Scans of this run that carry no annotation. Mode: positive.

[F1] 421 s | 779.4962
(779.4941,100.0)
(777.4812,38.5)
(723.4461,2.6)
(721.4168,2.3)
(523.4603,3.9)
(441.2998,1.4)
(437.1912,1.9)
(194.9824,2.7)

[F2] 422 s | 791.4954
(791.4952,100.0)
(737.4329,0.6)
(736.4351,2.0)
(735.4315,5.2)
(679.3685,0.5)

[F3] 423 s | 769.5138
(445.2168,56.9)
(435.1589,21.6)
(389.1520,62.0)
(379.0942,41.8)
(371.1401,25.3)
(351.0977,47.1)
(333.0861,100.0)
(315.0758,53.3)
(287.0786,30.9)
(269.0666,30.9)

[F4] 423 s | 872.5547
(872.5552,100.0)
(818.5139,0.9)
(816.4918,3.5)
(791.5071,1.1)
(739.4577,0.9)
(416.1563,0.8)
(194.9828,1.2)
(162.8828,0.8)

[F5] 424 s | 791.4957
(791.4949,100.0)
(736.4365,1.8)
(735.4313,4.7)
(679.3685,0.5)
(661.3581,0.8)

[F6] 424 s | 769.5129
(445.2175,60.6)
(389.1519,58.7)
(379.0933,48.3)
(371.1405,31.2)
(351.0972,49.0)
(343.1441,37.3)
(333.0867,100.0)
(315.0749,60.2)
(287.0784,30.8)
(269.0666,53.2)

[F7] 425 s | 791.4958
(791.4954,100.0)
(737.4401,0.6)
(736.4348,1.9)
(735.4326,5.1)
(679.3671,0.5)
(661.3553,0.8)

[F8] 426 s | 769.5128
(445.2175,54.2)
(417.2202,52.4)
(389.1521,51.0)
(379.0943,35.3)
(371.1404,38.8)
(351.0979,29.6)
(343.1428,57.5)
(333.0879,58.2)
(315.0747,41.8)
(269.0667,100.0)

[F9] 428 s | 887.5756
(887.5742,100.0)
(740.4563,0.8)
(739.4487,1.7)
(718.4742,1.7)
(717.4685,4.9)
(646.3592,1.2)
(645.3477,5.3)
(524.4710,0.9)
(523.4683,1.8)
(194.9827,7.5)

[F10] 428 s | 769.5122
(491.2961,28.1)
(445.2185,33.5)
(417.2200,54.1)
(371.1426,26.2)
(343.1439,53.0)
(315.1479,24.5)
(287.0779,23.2)
(269.0663,100.0)
(241.0693,26.7)
(194.9832,20.7)

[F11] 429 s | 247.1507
(189.0926,3.3)
(165.0907,9.1)
(154.0501,2.6)
(148.0619,24.4)
(125.0624,5.9)
(124.0597,100.0)
(120.0521,6.4)
(107.0314,13.0)
(98.0296,2.8)
(83.0264,2.6)

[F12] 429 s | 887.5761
(887.5752,100.0)
(740.4461,1.6)
(739.4564,4.3)
(718.5215,1.0)
(718.4723,2.5)
(717.4670,7.5)
(645.3427,4.4)
(524.4684,2.0)
(523.4647,5.0)
(194.9845,10.8)

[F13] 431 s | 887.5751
(887.5743,100.0)
(739.4490,3.4)
(718.4663,2.3)
(717.4655,5.3)
(646.3510,1.7)
(645.3381,4.4)
(545.4516,2.0)
(524.4667,1.8)
(523.4711,3.2)
(194.9827,11.1)

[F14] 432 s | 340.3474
(340.3470,100.0)
(338.2708,4.2)
(256.2456,4.9)
(214.1962,3.1)
(102.0608,13.0)
(97.0694,4.7)
(88.0428,7.1)

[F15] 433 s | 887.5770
(887.5774,100.0)
(740.4536,3.4)
(739.4492,7.8)
(718.4754,5.3)
(717.4752,18.3)
(646.3520,2.6)
(645.3408,6.2)
(524.4695,3.9)
(523.4651,11.6)
(194.9829,27.0)

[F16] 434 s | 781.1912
(781.1914,100.0)
(373.0912,4.0)
(361.0151,4.4)
(359.0208,6.6)
(358.0604,5.1)
(357.0581,11.0)
(356.0623,8.3)
(355.0602,9.8)
(299.0457,6.8)
(223.0461,5.0)

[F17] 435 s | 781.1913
(781.1914,100.0)
(431.0793,4.3)
(360.0199,5.0)
(359.0183,4.6)
(357.0600,8.1)
(356.0598,7.6)
(355.0601,9.3)
(301.0446,3.9)
(300.0504,4.1)
(299.0481,6.6)

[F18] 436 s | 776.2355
(429.0821,14.8)
(371.0897,27.0)
(359.0194,41.2)
(357.0581,20.7)
(356.0609,30.0)
(355.0608,100.0)
(301.0486,15.8)
(299.0496,47.3)
(284.9957,33.4)
(223.0453,26.8)

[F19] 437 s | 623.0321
(623.0322,89.6)
(558.0153,33.0)
(540.0041,100.0)
(477.9854,36.0)
(475.9897,22.7)
(455.9827,20.2)
(415.9674,12.8)
(413.9709,15.0)
(393.9630,24.9)
(331.9427,13.1)

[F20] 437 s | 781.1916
(781.1913,100.0)
(361.0180,5.3)
(359.0178,4.8)
(357.0583,9.5)
(356.0610,8.2)
(355.0613,11.5)
(301.0468,4.4)
(299.0512,8.9)
(223.0448,6.0)
(167.0336,4.5)

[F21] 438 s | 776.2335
(429.0858,30.8)
(371.0937,48.4)
(360.0212,25.4)
(359.0177,69.1)
(357.0602,24.9)
(356.0585,48.0)
(355.0604,100.0)
(299.0487,83.3)
(284.9965,35.4)
(223.0457,57.0)

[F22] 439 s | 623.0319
(623.0314,100.0)
(558.0140,27.8)
(540.0037,90.9)
(477.9849,35.7)
(475.9898,20.0)
(455.9822,17.8)
(415.9655,10.5)
(413.9704,11.6)
(393.9634,18.6)
(331.9435,10.6)

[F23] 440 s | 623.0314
(623.0320,100.0)
(558.0137,27.3)
(540.0035,93.5)
(477.9853,32.8)
(475.9885,18.3)
(455.9818,15.3)
(415.9643,11.9)
(413.9696,12.9)
(393.9639,18.2)
(331.9432,10.2)

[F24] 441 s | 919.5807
(919.5817,100.0)
(916.1983,0.5)
(864.5177,1.6)
(863.5210,1.7)
(754.4735,0.6)
(753.4675,1.8)
(749.5014,0.5)
(575.3122,0.5)
(216.9013,0.5)

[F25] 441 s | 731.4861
(731.4805,14.1)
(688.4394,6.0)
(687.4440,33.4)
(686.4469,7.1)
(559.4655,3.8)
(538.4860,5.6)
(537.4819,14.5)
(195.9884,3.5)
(194.9828,100.0)
(81.0362,2.4)

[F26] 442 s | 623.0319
(623.0311,92.8)
(558.0145,31.9)
(540.0045,100.0)
(477.9862,37.0)
(475.9888,22.4)
(455.9833,21.0)
(415.9671,14.2)
(413.9710,14.3)
(393.9630,23.3)
(331.9438,11.0)

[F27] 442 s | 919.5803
(919.5815,100.0)
(864.5256,0.7)
(863.5212,2.6)
(753.4703,1.1)

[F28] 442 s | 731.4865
(731.4833,13.6)
(688.4446,3.7)
(687.4443,39.4)
(686.4449,11.5)
(560.4654,4.6)
(538.4911,11.2)
(537.4848,21.9)
(507.2727,3.5)
(195.9880,5.5)
(194.9832,100.0)

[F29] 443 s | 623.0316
(623.0317,94.0)
(558.0141,33.5)
(540.0032,100.0)
(477.9856,42.8)
(475.9896,22.4)
(455.9824,20.1)
(415.9653,12.3)
(413.9704,14.5)
(393.9631,24.1)
(331.9423,13.9)

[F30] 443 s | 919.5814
(919.5814,100.0)
(863.5167,2.0)
(753.4703,1.0)

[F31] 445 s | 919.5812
(919.5824,100.0)
(916.2072,0.7)
(864.5189,0.9)
(863.5228,1.9)
(754.4684,0.9)
(753.4640,1.1)
(685.4396,0.8)
(535.3199,0.5)

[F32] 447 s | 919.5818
(919.5831,100.0)
(916.6071,2.1)
(864.5181,1.3)
(863.5128,2.9)
(753.4659,5.0)
(749.5262,1.4)
(740.4511,1.1)

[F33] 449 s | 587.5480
(587.5468,100.0)
(586.0439,2.0)
(585.4851,2.2)
(585.4253,2.4)
(558.0156,8.2)
(475.9937,3.7)
(437.1879,3.6)
(190.8844,1.9)
(90.9461,4.3)
(87.0134,1.9)

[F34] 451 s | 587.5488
(587.5481,100.0)
(585.4991,2.4)
(585.3176,2.5)
(558.0093,6.7)
(455.9812,2.6)
(437.1890,4.5)

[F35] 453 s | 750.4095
(748.5053,2.3)
(747.5037,7.9)
(713.3923,2.9)
(712.3868,20.8)
(711.3828,56.0)
(710.3849,55.5)
(709.3826,100.0)
(693.3512,3.9)
(198.9545,9.9)

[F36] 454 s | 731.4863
(731.4839,19.6)
(728.5083,3.2)
(687.4418,3.5)
(559.4808,2.9)
(538.4932,2.7)
(537.4855,19.1)
(437.1859,2.2)
(194.9826,100.0)
(176.9717,3.1)

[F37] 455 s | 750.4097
(748.5139,4.4)
(747.5089,4.4)
(713.3907,2.8)
(712.3832,20.0)
(711.3804,52.7)
(710.3858,50.2)
(709.3823,100.0)
(198.9552,6.7)

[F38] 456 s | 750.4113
(748.5026,2.4)
(747.5052,2.6)
(713.3828,3.3)
(712.3861,19.9)
(711.3826,49.4)
(710.3855,47.1)
(709.3823,100.0)
(693.3517,3.5)
(198.9552,4.9)

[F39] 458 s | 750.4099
(747.5048,2.1)
(713.3899,4.4)
(712.3849,23.6)
(711.3823,58.3)
(710.3854,52.5)
(709.3828,100.0)
(283.2525,2.0)
(198.9546,5.7)

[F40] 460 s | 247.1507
(189.0934,2.3)
(165.0905,4.6)
(149.0602,2.4)
(148.0626,20.9)
(125.0633,5.9)
(124.0595,100.0)
(120.0525,4.0)
(107.0309,10.1)
(98.0275,2.1)
(83.0272,3.5)

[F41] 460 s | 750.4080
(713.3846,3.0)
(712.3843,20.2)
(711.3815,48.4)
(710.3841,47.2)
(709.3839,100.0)
(695.3494,2.2)
(693.3492,2.7)
(654.4267,2.1)
(198.9572,2.5)

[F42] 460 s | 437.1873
(437.1857,100.0)
(435.1989,6.1)
(326.1904,5.0)
(211.1262,5.0)
(100.0814,8.7)

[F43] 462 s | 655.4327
(655.4346,100.0)
(537.4859,5.2)
(462.2997,6.2)
(461.2939,42.1)
(460.2896,91.5)
(446.2672,10.6)
(445.2668,26.4)
(417.2368,4.4)
(255.1218,6.7)
(90.9438,4.4)

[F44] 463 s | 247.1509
(172.0887,2.7)
(165.0912,14.4)
(149.0665,4.6)
(148.0634,31.5)
(125.0614,4.3)
(124.0591,100.0)
(120.0512,3.2)
(108.0341,3.6)
(107.0304,12.0)
(98.0297,2.7)

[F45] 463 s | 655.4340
(655.4338,100.0)
(653.2731,2.0)
(537.4852,3.4)
(462.2956,3.6)
(461.2942,26.6)
(460.2903,78.1)
(446.2667,7.4)
(445.2664,20.5)
(255.1244,3.0)
(218.9012,1.8)

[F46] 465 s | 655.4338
(655.4329,100.0)
(478.2998,2.2)
(462.2964,4.8)
(461.2950,29.9)
(460.2898,88.4)
(446.2704,6.1)
(445.2675,21.7)
(443.2898,2.7)
(417.2330,2.4)
(255.1205,2.4)

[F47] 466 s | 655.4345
(655.4331,100.0)
(478.2982,2.9)
(462.2971,7.3)
(461.2920,32.3)
(460.2906,94.9)
(446.2712,6.0)
(445.2659,20.8)
(443.2861,3.6)
(255.1201,3.0)
(228.1325,2.8)

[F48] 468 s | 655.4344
(655.4333,96.6)
(478.2947,3.9)
(462.2968,3.7)
(461.2962,32.1)
(460.2898,100.0)
(446.2704,7.9)
(445.2668,28.5)
(443.2916,3.0)
(417.2325,4.9)
(228.1314,3.0)

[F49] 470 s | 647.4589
(647.4587,100.0)
(608.4117,4.1)
(591.3938,3.0)
(442.2924,8.3)
(441.2842,14.8)
(347.1666,18.1)
(291.1015,11.3)
(189.1453,3.1)
(147.0943,5.0)
(124.0648,3.0)

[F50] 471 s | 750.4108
(713.3850,3.8)
(712.3840,20.2)
(711.3822,54.2)
(710.3854,52.1)
(709.3821,100.0)
(693.3475,2.1)

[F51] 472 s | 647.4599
(647.4585,100.0)
(608.4263,7.0)
(591.3938,5.4)
(442.2885,6.3)
(441.2847,13.0)
(403.2342,5.5)
(348.1696,5.0)
(347.1692,19.0)
(291.0999,10.3)
(147.0915,8.6)

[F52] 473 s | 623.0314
(623.0314,87.6)
(558.0162,32.2)
(540.0036,100.0)
(477.9858,35.5)
(475.9904,20.7)
(455.9857,19.9)
(415.9649,15.2)
(413.9709,14.9)
(393.9629,24.2)
(331.9430,11.7)

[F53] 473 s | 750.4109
(713.3868,3.0)
(712.3849,18.6)
(711.3819,54.7)
(710.3857,52.7)
(709.3828,100.0)
(693.3503,2.6)

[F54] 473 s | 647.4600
(647.4579,100.0)
(609.4167,6.1)
(608.4188,13.7)
(442.2907,8.9)
(441.2848,22.4)
(385.2220,4.0)
(348.1732,4.0)
(347.1669,27.8)
(291.1039,7.6)
(147.0938,9.5)

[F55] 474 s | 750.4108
(713.3864,3.6)
(712.3840,21.3)
(711.3826,53.4)
(710.3848,47.5)
(709.3821,100.0)

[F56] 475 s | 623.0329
(623.0321,100.0)
(558.0145,29.5)
(540.0033,95.1)
(477.9843,40.1)
(475.9898,21.0)
(455.9813,20.2)
(415.9665,11.1)
(413.9730,14.0)
(393.9650,24.1)
(331.9442,11.4)

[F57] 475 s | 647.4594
(647.4591,100.0)
(608.4240,7.9)
(442.2937,4.1)
(441.2873,17.2)
(403.2328,5.5)
(385.2217,4.4)
(348.1695,4.5)
(347.1673,14.1)
(291.1027,9.4)
(147.0923,6.1)

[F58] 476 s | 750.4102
(713.3868,3.8)
(712.3853,21.4)
(711.3812,51.3)
(710.3857,47.1)
(709.3820,100.0)
(693.3446,2.8)

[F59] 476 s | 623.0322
(623.0314,96.7)
(558.0145,37.1)
(541.0098,12.0)
(540.0033,100.0)
(477.9854,38.5)
(475.9895,21.0)
(455.9832,22.3)
(415.9657,15.6)
(413.9703,15.9)
(393.9633,22.0)

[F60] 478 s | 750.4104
(713.3854,3.5)
(712.3834,18.5)
(711.3824,53.5)
(710.3854,46.0)
(709.3827,100.0)
(693.3478,2.9)
(311.2830,2.2)
(283.2504,2.2)

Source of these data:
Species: Staphylococcus sp.
Instrument: impact HD
Material: culture extract of skin isolate
Extract: SPE HLB, 100% MeOH elution
Setting: human skin isolate
Medium: TSB
Data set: Human Skin Microbiome Isolates
Repository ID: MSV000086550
